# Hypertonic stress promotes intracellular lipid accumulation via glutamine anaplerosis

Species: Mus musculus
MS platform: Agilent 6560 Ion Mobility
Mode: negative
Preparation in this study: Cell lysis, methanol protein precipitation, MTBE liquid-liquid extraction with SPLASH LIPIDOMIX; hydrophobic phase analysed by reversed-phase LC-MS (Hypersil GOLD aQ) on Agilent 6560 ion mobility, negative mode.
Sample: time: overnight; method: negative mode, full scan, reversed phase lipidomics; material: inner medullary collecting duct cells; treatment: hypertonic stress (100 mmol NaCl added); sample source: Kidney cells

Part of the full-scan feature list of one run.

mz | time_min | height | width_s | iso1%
678.472 | 10.62 | 1.1e4 | 9 | -
805.489 | 10.62 | 9.1e3 | 31 | -
243.160 | 10.62 | 8.0e3 | 62 | -
417.013 | 10.63 | 1.2e4 | 324 | -
734.484 | 10.63 | 1.1e4 | 16 | 50
761.043 | 10.63 | 9.5e3 | 59 | -
230.995 | 10.67 | 1.0e4 | 8 | -
564.404 | 10.70 | 1.7e4 | 8 | 41
254.995 | 10.70 | 1.1e4 | 8 | -
650.404 | 10.72 | 1.2e4 | 9 | -
579.027 | 10.72 | 1.2e4 | 330 | -
917.540 | 10.72 | 8.8e3 | 7 | -
557.027 | 10.73 | 1.1e4 | 324 | -
845.585 | 10.73 | 1.0e4 | 7 | -
680.415 | 10.73 | 8.2e3 | 8 | -
269.002 | 10.75 | 1.5e4 | 217 | -
499.019 | 10.75 | 1.2e4 | 318 | -
283.001 | 10.75 | 1.1e4 | 8 | -
581.026 | 10.75 | 1.1e4 | 343 | -
689.038 | 10.75 | 9.8e3 | 320 | -
218.999 | 10.75 | 8.8e3 | 9 | -
357.005 | 10.77 | 1.4e4 | 91 | -
333.010 | 10.77 | 1.2e4 | 280 | -
483.018 | 10.77 | 1.2e4 | 184 | -
303.006 | 10.77 | 1.1e4 | 31 | -
597.028 | 10.77 | 1.1e4 | 325 | -
401.009 | 10.78 | 1.6e4 | 77 | -
224.998 | 10.78 | 1.2e4 | 93 | -
425.014 | 10.78 | 1.0e4 | 33 | -
465.018 | 10.80 | 1.4e4 | 324 | -
285.001 | 10.80 | 1.3e4 | 39 | -
230.988 | 10.80 | 1.2e4 | 8 | -
264.996 | 10.80 | 1.1e4 | 16 | -
347.007 | 10.80 | 1.1e4 | 63 | -
252.991 | 10.80 | 8.9e3 | 21 | -
212.997 | 10.80 | 8.1e3 | 22 | -
271.006 | 10.80 | 7.8e3 | 19 | -
319.003 | 10.82 | 1.6e4 | 315 | -
515.021 | 10.82 | 1.2e4 | 332 | -
176.998 | 10.82 | 1.2e4 | 112 | -
